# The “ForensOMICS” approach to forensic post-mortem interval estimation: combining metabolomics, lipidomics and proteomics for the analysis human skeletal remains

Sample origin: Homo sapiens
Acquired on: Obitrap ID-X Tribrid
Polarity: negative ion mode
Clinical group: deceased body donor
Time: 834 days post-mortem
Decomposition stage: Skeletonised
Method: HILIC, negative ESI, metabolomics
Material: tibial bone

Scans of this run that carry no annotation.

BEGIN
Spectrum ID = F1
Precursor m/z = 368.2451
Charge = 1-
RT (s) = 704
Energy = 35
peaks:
(132.843 | 304)
(181.034 | 383)
(199.044 | 446)
(205.938 | 321)
(223.135 | 350)
(224.076 | 410)
(263.806 | 317)
(276.797 | 300)
(296.097 | 834)
(324.092 | 1000)
END

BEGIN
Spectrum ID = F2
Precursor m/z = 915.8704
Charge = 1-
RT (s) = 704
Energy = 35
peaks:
(162.923 | 57)
(172.977 | 64)
(184.785 | 68)
(208.909 | 56)
(233.776 | 65)
(269.213 | 83)
(284.268 | 79)
(300.875 | 69)
(308.755 | 80)
(367.356 | 436)
(369.150 | 76)
(388.885 | 76)
(547.507 | 403)
(585.122 | 83)
(632.855 | 88)
(682.933 | 69)
(797.884 | 70)
(853.873 | 98)
(863.822 | 75)
(869.597 | 153)
(897.038 | 89)
(915.871 | 1000)
END

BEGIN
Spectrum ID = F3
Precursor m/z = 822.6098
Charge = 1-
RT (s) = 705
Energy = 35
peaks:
(89.948 | 445)
(93.962 | 592)
(95.096 | 526)
(98.071 | 495)
(123.023 | 918)
(125.844 | 594)
(129.051 | 572)
(141.109 | 741)
(156.194 | 665)
(210.142 | 817)
(243.814 | 836)
(317.115 | 964)
(465.723 | 1000)
END

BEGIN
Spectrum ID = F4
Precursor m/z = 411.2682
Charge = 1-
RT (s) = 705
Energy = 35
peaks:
(71.984 | 436)
(78.918 | 1000)
(83.074 | 518)
(120.934 | 433)
(186.029 | 459)
(258.811 | 546)
END

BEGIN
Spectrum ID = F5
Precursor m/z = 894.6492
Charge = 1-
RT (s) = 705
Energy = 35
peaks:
(106.115 | 514)
(114.940 | 657)
(137.878 | 669)
(147.181 | 655)
(151.120 | 778)
(168.077 | 729)
(220.159 | 876)
(485.242 | 1000)
END

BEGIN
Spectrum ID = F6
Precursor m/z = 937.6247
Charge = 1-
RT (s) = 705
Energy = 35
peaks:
(117.137 | 50)
(207.067 | 71)
(239.027 | 74)
(569.483 | 90)
(570.491 | 108)
(876.586 | 96)
(892.622 | 1000)
(907.444 | 88)
(922.211 | 76)
END

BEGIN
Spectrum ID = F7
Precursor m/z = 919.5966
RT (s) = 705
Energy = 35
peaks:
(100.933 | 15)
(115.920 | 23)
(158.975 | 24)
(189.236 | 13)
(312.818 | 11)
(510.121 | 13)
(564.219 | 13)
(609.506 | 34)
(627.521 | 19)
(741.604 | 1000)
(873.700 | 366)
END

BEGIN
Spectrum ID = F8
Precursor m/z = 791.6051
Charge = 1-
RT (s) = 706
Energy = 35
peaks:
(102.137 | 59)
(123.064 | 67)
(139.060 | 81)
(174.802 | 85)
(210.128 | 93)
(248.141 | 92)
(273.256 | 87)
(318.833 | 100)
(470.227 | 98)
(548.531 | 106)
(592.623 | 103)
(609.507 | 153)
(627.517 | 488)
(655.549 | 863)
(699.554 | 141)
(745.599 | 1000)
END

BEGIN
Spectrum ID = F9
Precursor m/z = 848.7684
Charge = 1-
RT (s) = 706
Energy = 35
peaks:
(90.043 | 168)
(94.066 | 117)
(94.877 | 160)
(100.006 | 120)
(122.984 | 208)
(145.182 | 200)
(157.127 | 192)
(174.956 | 212)
(176.223 | 237)
(304.911 | 465)
(333.969 | 237)
(418.102 | 278)
(469.658 | 233)
(628.519 | 529)
(670.566 | 1000)
(732.095 | 253)
(772.421 | 241)
(802.665 | 990)
END

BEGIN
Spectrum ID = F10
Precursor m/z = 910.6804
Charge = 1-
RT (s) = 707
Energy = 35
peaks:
(97.953 | 566)
(105.143 | 560)
(110.022 | 593)
(122.072 | 748)
(220.896 | 913)
(236.778 | 894)
(266.047 | 949)
(280.946 | 891)
(344.965 | 941)
(502.576 | 1000)
END

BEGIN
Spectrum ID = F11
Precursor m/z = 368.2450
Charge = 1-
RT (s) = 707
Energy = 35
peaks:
(224.076 | 708)
(231.792 | 235)
(296.097 | 613)
(324.091 | 1000)
(324.853 | 240)
(341.709 | 276)
END

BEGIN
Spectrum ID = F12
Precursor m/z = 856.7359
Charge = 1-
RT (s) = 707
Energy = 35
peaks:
(98.106 | 29)
(104.048 | 28)
(125.966 | 34)
(150.095 | 34)
(163.201 | 44)
(169.820 | 41)
(193.100 | 48)
(209.860 | 45)
(251.851 | 45)
(279.121 | 42)
(282.278 | 74)
(324.288 | 149)
(483.419 | 53)
(810.730 | 1000)
(851.819 | 54)
(856.735 | 112)
END

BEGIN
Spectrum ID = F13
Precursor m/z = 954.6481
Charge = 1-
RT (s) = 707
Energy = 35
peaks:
(97.878 | 22)
(104.859 | 21)
(141.083 | 28)
(159.164 | 33)
(226.952 | 35)
(236.909 | 35)
(262.720 | 39)
(284.142 | 34)
(440.408 | 43)
(443.277 | 39)
(509.313 | 37)
(687.482 | 83)
(740.351 | 41)
(776.546 | 68)
(777.545 | 355)
(819.580 | 230)
(891.629 | 70)
(909.646 | 1000)
END

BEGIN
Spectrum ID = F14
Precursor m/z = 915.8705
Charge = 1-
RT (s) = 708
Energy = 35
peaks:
(102.009 | 40)
(109.966 | 36)
(122.960 | 60)
(144.135 | 46)
(152.804 | 57)
(196.891 | 53)
(225.944 | 62)
(259.250 | 59)
(333.281 | 60)
(337.805 | 66)
(348.958 | 63)
(367.356 | 399)
(547.507 | 434)
(663.412 | 68)
(853.869 | 109)
(869.597 | 104)
(872.431 | 73)
(915.870 | 1000)
END

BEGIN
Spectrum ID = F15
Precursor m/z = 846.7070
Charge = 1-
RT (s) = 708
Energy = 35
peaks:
(99.953 | 63)
(109.995 | 78)
(113.977 | 92)
(166.149 | 130)
(173.966 | 107)
(221.174 | 119)
(295.132 | 127)
(741.544 | 174)
(763.464 | 129)
(846.707 | 1000)
END

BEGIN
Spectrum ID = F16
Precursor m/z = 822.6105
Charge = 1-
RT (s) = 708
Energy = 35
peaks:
(122.941 | 568)
(123.071 | 619)
(143.053 | 711)
(166.213 | 712)
(177.152 | 834)
(202.821 | 841)
(205.121 | 774)
(315.155 | 838)
(453.435 | 851)
(602.126 | 1000)
END

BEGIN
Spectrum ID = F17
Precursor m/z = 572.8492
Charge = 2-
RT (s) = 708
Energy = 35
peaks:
(129.141 | 78)
(135.437 | 98)
(152.234 | 81)
(155.773 | 81)
(164.926 | 549)
(173.404 | 1000)
(174.955 | 390)
(180.328 | 103)
(183.153 | 93)
(225.249 | 92)
(232.914 | 388)
(242.942 | 121)
(282.461 | 95)
(300.900 | 340)
(368.888 | 329)
(374.425 | 103)
(444.794 | 126)
(480.294 | 149)
(504.998 | 109)
(526.338 | 207)
(665.592 | 104)
(791.248 | 108)
END

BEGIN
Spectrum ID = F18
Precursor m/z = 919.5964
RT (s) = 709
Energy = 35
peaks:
(100.933 | 18)
(115.920 | 11)
(158.974 | 16)
(609.508 | 39)
(627.521 | 15)
(741.604 | 1000)
(873.700 | 367)
END

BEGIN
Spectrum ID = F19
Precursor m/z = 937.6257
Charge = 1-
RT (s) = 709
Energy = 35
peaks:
(101.892 | 50)
(108.913 | 50)
(211.063 | 68)
(258.204 | 78)
(314.147 | 71)
(331.411 | 87)
(360.779 | 77)
(564.172 | 76)
(760.526 | 121)
(876.593 | 116)
(892.622 | 1000)
END

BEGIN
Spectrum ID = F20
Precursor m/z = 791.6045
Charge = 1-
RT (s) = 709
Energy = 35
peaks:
(94.924 | 51)
(96.872 | 51)
(111.899 | 79)
(173.797 | 94)
(297.046 | 112)
(424.174 | 125)
(508.549 | 91)
(607.253 | 109)
(627.518 | 326)
(655.550 | 1000)
(699.559 | 140)
(745.599 | 506)
END

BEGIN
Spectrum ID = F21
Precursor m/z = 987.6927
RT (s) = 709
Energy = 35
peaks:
(110.894 | 16)
(112.985 | 47)
(119.974 | 18)
(123.007 | 25)
(142.834 | 30)
(145.034 | 20)
(166.809 | 23)
(309.376 | 32)
(337.177 | 32)
(527.256 | 27)
(608.556 | 31)
(647.990 | 27)
(687.485 | 65)
(819.579 | 71)
(941.779 | 1000)
END

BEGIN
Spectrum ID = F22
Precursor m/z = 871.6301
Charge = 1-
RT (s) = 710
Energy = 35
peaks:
(120.074 | 655)
(132.863 | 644)
(160.167 | 731)
(215.211 | 912)
(670.967 | 1000)
(751.154 | 928)
END

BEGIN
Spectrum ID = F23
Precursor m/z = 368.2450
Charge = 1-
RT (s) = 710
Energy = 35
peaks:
(62.953 | 223)
(62.957 | 263)
(69.939 | 233)
(85.065 | 242)
(183.050 | 278)
(199.044 | 356)
(212.826 | 241)
(222.742 | 259)
(224.076 | 474)
(296.097 | 609)
(311.775 | 269)
(324.092 | 1000)
END

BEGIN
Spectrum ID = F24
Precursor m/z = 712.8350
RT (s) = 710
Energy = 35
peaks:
(84.009 | 170)
(161.955 | 156)
(174.956 | 588)
(218.179 | 194)
(303.181 | 161)
(304.915 | 1000)
(372.903 | 276)
(440.890 | 293)
(500.013 | 186)
(615.908 | 240)
END

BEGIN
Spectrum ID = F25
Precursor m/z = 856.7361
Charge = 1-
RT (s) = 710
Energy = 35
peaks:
(99.016 | 36)
(104.132 | 44)
(118.871 | 50)
(119.864 | 46)
(171.937 | 83)
(172.011 | 61)
(223.144 | 73)
(282.279 | 133)
(324.290 | 201)
(372.244 | 81)
(573.109 | 85)
(810.730 | 1000)
END

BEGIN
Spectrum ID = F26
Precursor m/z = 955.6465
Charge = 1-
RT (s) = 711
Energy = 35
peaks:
(98.126 | 22)
(102.051 | 22)
(103.892 | 24)
(103.953 | 21)
(113.094 | 25)
(121.058 | 28)
(146.919 | 30)
(157.904 | 29)
(177.064 | 35)
(182.911 | 33)
(226.278 | 39)
(240.954 | 36)
(314.024 | 33)
(530.318 | 42)
(616.462 | 42)
(717.256 | 46)
(729.558 | 41)
(777.543 | 327)
(819.582 | 217)
(891.620 | 61)
(909.646 | 1000)
(922.201 | 47)
END

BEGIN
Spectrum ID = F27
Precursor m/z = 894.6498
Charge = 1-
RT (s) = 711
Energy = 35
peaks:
(101.036 | 708)
(109.973 | 533)
(114.077 | 663)
(148.038 | 767)
(180.860 | 773)
(210.105 | 773)
(239.049 | 795)
(318.992 | 914)
(452.529 | 827)
(514.337 | 1000)
(681.222 | 985)
END

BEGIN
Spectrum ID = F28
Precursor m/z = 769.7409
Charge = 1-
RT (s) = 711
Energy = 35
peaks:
(87.924 | 39)
(137.993 | 65)
(144.935 | 62)
(147.106 | 68)
(150.958 | 65)
(154.095 | 68)
(170.189 | 71)
(199.169 | 280)
(220.244 | 79)
(227.200 | 277)
(318.114 | 109)
(334.680 | 83)
(353.278 | 84)
(487.883 | 92)
(679.906 | 90)
(694.900 | 111)
(705.495 | 98)
(769.741 | 1000)
END

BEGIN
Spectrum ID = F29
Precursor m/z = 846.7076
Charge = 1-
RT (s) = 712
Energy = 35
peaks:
(103.059 | 293)
(118.089 | 368)
(125.083 | 387)
(138.937 | 390)
(158.071 | 445)
(172.101 | 444)
(188.930 | 431)
(200.176 | 528)
(238.059 | 604)
(256.975 | 491)
(307.893 | 524)
(340.744 | 557)
(365.904 | 642)
(391.822 | 552)
(392.839 | 500)
(486.591 | 583)
(545.103 | 622)
(600.267 | 842)
(606.651 | 696)
(846.704 | 1000)
END

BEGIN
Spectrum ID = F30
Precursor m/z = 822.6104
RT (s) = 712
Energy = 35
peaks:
(186.904 | 948)
(264.186 | 721)
(461.217 | 1000)
(518.203 | 898)
(561.119 | 975)
(701.131 | 742)
END

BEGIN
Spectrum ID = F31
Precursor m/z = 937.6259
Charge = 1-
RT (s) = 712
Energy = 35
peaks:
(99.941 | 45)
(159.207 | 68)
(192.777 | 85)
(256.278 | 82)
(303.124 | 98)
(312.246 | 74)
(459.923 | 101)
(579.860 | 87)
(633.918 | 112)
(760.525 | 130)
(892.622 | 1000)
END

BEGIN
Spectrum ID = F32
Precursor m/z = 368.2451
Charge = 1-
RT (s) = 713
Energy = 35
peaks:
(97.864 | 340)
(123.070 | 435)
(133.029 | 343)
(156.998 | 345)
(224.076 | 889)
(226.881 | 316)
(296.097 | 684)
(324.091 | 1000)
END

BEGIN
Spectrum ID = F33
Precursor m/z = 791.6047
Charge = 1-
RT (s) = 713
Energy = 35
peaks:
(90.031 | 44)
(97.089 | 52)
(102.026 | 57)
(115.894 | 66)
(123.006 | 73)
(149.011 | 90)
(174.931 | 88)
(207.792 | 90)
(478.313 | 127)
(493.382 | 122)
(627.515 | 180)
(655.549 | 1000)
(745.399 | 122)
(745.599 | 557)
END

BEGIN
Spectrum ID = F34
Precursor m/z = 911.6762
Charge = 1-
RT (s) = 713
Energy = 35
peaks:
(99.997 | 68)
(111.994 | 69)
(113.118 | 69)
(133.981 | 114)
(147.141 | 94)
(150.175 | 98)
(635.499 | 113)
(776.545 | 237)
(866.597 | 1000)
END

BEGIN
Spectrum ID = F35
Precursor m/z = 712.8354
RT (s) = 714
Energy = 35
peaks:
(86.995 | 112)
(97.868 | 118)
(99.081 | 134)
(135.903 | 123)
(140.099 | 122)
(174.956 | 525)
(304.914 | 1000)
(326.209 | 131)
(372.901 | 240)
END

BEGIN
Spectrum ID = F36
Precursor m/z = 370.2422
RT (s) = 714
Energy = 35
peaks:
(61.984 | 360)
(68.995 | 510)
(112.985 | 1000)
(122.925 | 465)
(197.789 | 425)
(347.225 | 369)
END

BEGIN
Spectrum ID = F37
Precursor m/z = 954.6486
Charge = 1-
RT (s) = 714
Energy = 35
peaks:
(151.842 | 88)
(234.822 | 119)
(323.302 | 118)
(685.894 | 125)
(778.540 | 377)
(820.582 | 298)
(910.646 | 1000)
END

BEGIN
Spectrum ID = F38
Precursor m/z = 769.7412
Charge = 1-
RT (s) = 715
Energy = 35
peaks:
(105.974 | 56)
(110.119 | 52)
(117.130 | 68)
(123.075 | 70)
(148.188 | 73)
(199.169 | 266)
(227.200 | 272)
(255.231 | 161)
(306.672 | 86)
(342.723 | 108)
(690.900 | 101)
(769.740 | 1000)
END

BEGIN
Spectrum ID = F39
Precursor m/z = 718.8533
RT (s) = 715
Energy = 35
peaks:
(156.194 | 189)
(174.956 | 1000)
(213.232 | 202)
(242.943 | 423)
(281.769 | 181)
(310.931 | 226)
(378.919 | 355)
(551.195 | 221)
(572.949 | 212)
END

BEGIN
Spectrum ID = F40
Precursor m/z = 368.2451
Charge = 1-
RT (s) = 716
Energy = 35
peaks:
(64.901 | 238)
(80.050 | 276)
(194.979 | 284)
(199.045 | 506)
(204.168 | 274)
(224.076 | 592)
(296.096 | 294)
(324.092 | 1000)
END

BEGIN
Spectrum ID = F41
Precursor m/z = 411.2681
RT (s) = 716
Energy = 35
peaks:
(78.918 | 1000)
(110.887 | 592)
(123.070 | 630)
(127.138 | 627)
(150.131 | 669)
(345.950 | 697)
END

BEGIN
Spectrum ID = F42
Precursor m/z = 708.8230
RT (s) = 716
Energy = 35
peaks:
(86.966 | 394)
(101.931 | 510)
(102.083 | 489)
(142.144 | 448)
(164.927 | 634)
(174.956 | 1000)
(242.943 | 644)
(300.902 | 711)
(318.110 | 480)
(368.889 | 537)
(436.874 | 490)
(466.349 | 468)
END

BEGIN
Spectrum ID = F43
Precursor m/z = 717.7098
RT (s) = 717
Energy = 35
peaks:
(199.169 | 141)
(207.791 | 134)
(209.007 | 104)
(227.202 | 435)
(255.234 | 378)
(317.210 | 122)
(672.331 | 147)
(717.715 | 1000)
END

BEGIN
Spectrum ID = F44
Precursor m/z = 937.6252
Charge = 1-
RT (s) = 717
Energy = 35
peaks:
(103.056 | 77)
(114.073 | 76)
(114.880 | 83)
(115.076 | 83)
(120.092 | 78)
(123.937 | 81)
(133.164 | 85)
(156.205 | 94)
(231.966 | 103)
(319.666 | 134)
(528.332 | 118)
(835.459 | 136)
(893.621 | 1000)
END

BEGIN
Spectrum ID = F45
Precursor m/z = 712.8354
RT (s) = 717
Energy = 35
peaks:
(96.111 | 116)
(125.103 | 140)
(148.984 | 137)
(174.956 | 550)
(221.843 | 130)
(280.978 | 129)
(304.914 | 1000)
(331.716 | 141)
(347.834 | 142)
(372.902 | 257)
(424.924 | 155)
(440.889 | 209)
END

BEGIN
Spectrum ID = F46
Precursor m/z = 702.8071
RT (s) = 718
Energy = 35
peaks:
(174.036 | 430)
(174.956 | 724)
(240.144 | 327)
(241.079 | 355)
(294.886 | 1000)
(297.757 | 362)
(304.915 | 881)
(382.333 | 365)
(389.293 | 364)
(420.201 | 343)
(477.191 | 381)
(567.665 | 445)
END

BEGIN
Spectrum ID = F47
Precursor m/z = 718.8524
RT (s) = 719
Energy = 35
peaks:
(95.064 | 205)
(126.166 | 191)
(174.956 | 1000)
(227.201 | 260)
(230.961 | 183)
(242.943 | 409)
(255.233 | 289)
(310.932 | 241)
(378.918 | 476)
(471.024 | 235)
(566.487 | 204)
(672.361 | 312)
END

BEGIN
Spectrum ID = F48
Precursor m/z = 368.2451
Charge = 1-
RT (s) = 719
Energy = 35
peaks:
(84.023 | 276)
(107.889 | 299)
(118.846 | 306)
(133.845 | 302)
(142.914 | 296)
(174.813 | 268)
(175.874 | 263)
(181.033 | 268)
(196.873 | 318)
(199.045 | 339)
(224.076 | 792)
(250.783 | 304)
(285.865 | 308)
(303.906 | 273)
(322.841 | 281)
(324.091 | 1000)
(349.909 | 277)
END

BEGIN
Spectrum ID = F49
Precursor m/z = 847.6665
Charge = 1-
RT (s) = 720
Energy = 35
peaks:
(89.879 | 95)
(92.067 | 81)
(109.110 | 88)
(161.893 | 136)
(174.105 | 137)
(186.850 | 141)
(192.106 | 126)
(197.060 | 136)
(215.011 | 151)
(228.143 | 136)
(271.221 | 161)
(287.301 | 141)
(288.342 | 145)
(342.872 | 149)
(566.430 | 185)
(591.040 | 216)
(602.090 | 173)
(609.504 | 182)
(627.518 | 589)
(669.564 | 989)
(741.604 | 235)
(801.660 | 1000)
END

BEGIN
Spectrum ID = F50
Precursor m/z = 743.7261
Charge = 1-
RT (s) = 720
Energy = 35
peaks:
(92.977 | 82)
(100.896 | 95)
(102.038 | 84)
(138.134 | 119)
(192.783 | 140)
(205.810 | 152)
(214.944 | 127)
(219.068 | 138)
(219.124 | 160)
(227.201 | 193)
(255.230 | 302)
(255.841 | 169)
(407.895 | 165)
(506.793 | 160)
(743.726 | 1000)
END

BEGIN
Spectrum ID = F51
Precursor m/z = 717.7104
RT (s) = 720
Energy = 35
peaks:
(128.083 | 234)
(227.202 | 286)
(235.911 | 244)
(255.233 | 257)
(326.850 | 246)
(332.655 | 213)
(431.151 | 263)
(468.929 | 233)
(537.511 | 230)
(612.165 | 233)
(617.837 | 213)
(717.716 | 1000)
END

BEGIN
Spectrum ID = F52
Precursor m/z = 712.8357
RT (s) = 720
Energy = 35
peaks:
(105.984 | 189)
(122.982 | 196)
(152.065 | 189)
(159.872 | 224)
(166.129 | 184)
(174.956 | 753)
(181.782 | 168)
(232.272 | 184)
(233.089 | 165)
(304.914 | 1000)
(343.097 | 188)
(356.848 | 206)
(372.902 | 426)
(437.299 | 184)
(511.868 | 200)
END

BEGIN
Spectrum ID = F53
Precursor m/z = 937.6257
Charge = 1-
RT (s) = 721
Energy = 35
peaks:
(104.104 | 102)
(109.008 | 83)
(127.121 | 124)
(166.143 | 143)
(367.173 | 150)
(679.535 | 157)
(893.620 | 1000)
END

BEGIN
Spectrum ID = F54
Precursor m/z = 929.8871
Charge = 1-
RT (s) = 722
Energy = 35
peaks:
(95.076 | 71)
(123.001 | 153)
(134.978 | 113)
(135.916 | 102)
(139.124 | 116)
(146.966 | 113)
(159.111 | 107)
(168.983 | 145)
(174.918 | 127)
(220.189 | 125)
(244.752 | 150)
(367.355 | 459)
(388.079 | 141)
(401.390 | 170)
(534.713 | 141)
(561.523 | 535)
(618.448 | 172)
(628.777 | 146)
(667.646 | 161)
(681.423 | 148)
(800.421 | 151)
(929.886 | 1000)
END

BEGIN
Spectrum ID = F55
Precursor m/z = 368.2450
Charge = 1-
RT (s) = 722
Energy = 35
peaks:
(81.074 | 174)
(93.093 | 137)
(122.971 | 146)
(160.987 | 147)
(167.861 | 160)
(224.076 | 424)
(268.064 | 185)
(272.702 | 167)
(296.097 | 392)
(324.092 | 1000)
END

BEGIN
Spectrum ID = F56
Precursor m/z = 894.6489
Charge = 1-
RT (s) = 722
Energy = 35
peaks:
(163.157 | 699)
(168.037 | 798)
(170.791 | 688)
(175.947 | 779)
(198.028 | 851)
(204.214 | 775)
(288.991 | 1000)
(297.044 | 885)
END

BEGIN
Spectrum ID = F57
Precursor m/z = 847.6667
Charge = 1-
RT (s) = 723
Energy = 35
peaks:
(91.091 | 77)
(114.901 | 90)
(218.084 | 158)
(236.990 | 149)
(243.279 | 145)
(378.968 | 155)
(379.809 | 142)
(439.188 | 147)
(468.267 | 150)
(627.518 | 694)
(669.565 | 1000)
(801.660 | 673)
(806.339 | 153)
END

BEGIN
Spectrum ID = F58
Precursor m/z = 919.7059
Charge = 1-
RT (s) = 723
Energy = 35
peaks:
(235.146 | 10)
(277.001 | 11)
(351.754 | 10)
(562.600 | 13)
(609.506 | 14)
(610.511 | 30)
(627.518 | 13)
(628.521 | 21)
(669.628 | 13)
(741.603 | 215)
(742.606 | 1000)
(760.618 | 31)
(794.555 | 12)
(872.849 | 11)
(873.697 | 13)
(874.702 | 483)
(874.798 | 24)
END

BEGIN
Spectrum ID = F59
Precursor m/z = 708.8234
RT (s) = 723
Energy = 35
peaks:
(164.927 | 792)
(174.956 | 1000)
(232.915 | 554)
(303.131 | 470)
(368.890 | 533)
(574.492 | 476)
(580.835 | 465)
(643.014 | 450)
(677.740 | 577)
END

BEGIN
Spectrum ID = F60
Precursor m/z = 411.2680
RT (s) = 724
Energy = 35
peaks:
(72.993 | 410)
(78.918 | 1000)
(164.140 | 392)
(227.822 | 372)
(283.042 | 376)
(303.719 | 370)
(348.280 | 391)
(349.056 | 355)
END

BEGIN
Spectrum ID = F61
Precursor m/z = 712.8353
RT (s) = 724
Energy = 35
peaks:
(123.062 | 192)
(146.907 | 193)
(147.174 | 206)
(174.956 | 781)
(205.009 | 195)
(265.790 | 169)
(304.915 | 1000)
(372.902 | 245)
(440.888 | 299)
(485.408 | 222)
END

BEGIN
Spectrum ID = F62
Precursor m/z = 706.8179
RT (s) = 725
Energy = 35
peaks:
(102.138 | 433)
(174.956 | 1000)
(238.175 | 463)
(263.948 | 454)
(304.914 | 881)
(434.871 | 829)
(625.272 | 551)
(702.511 | 517)
END

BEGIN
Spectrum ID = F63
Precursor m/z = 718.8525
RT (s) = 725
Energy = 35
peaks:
(174.956 | 1000)
(242.944 | 446)
(254.747 | 174)
(310.931 | 452)
(357.697 | 215)
(378.921 | 273)
(382.974 | 225)
(398.306 | 177)
END
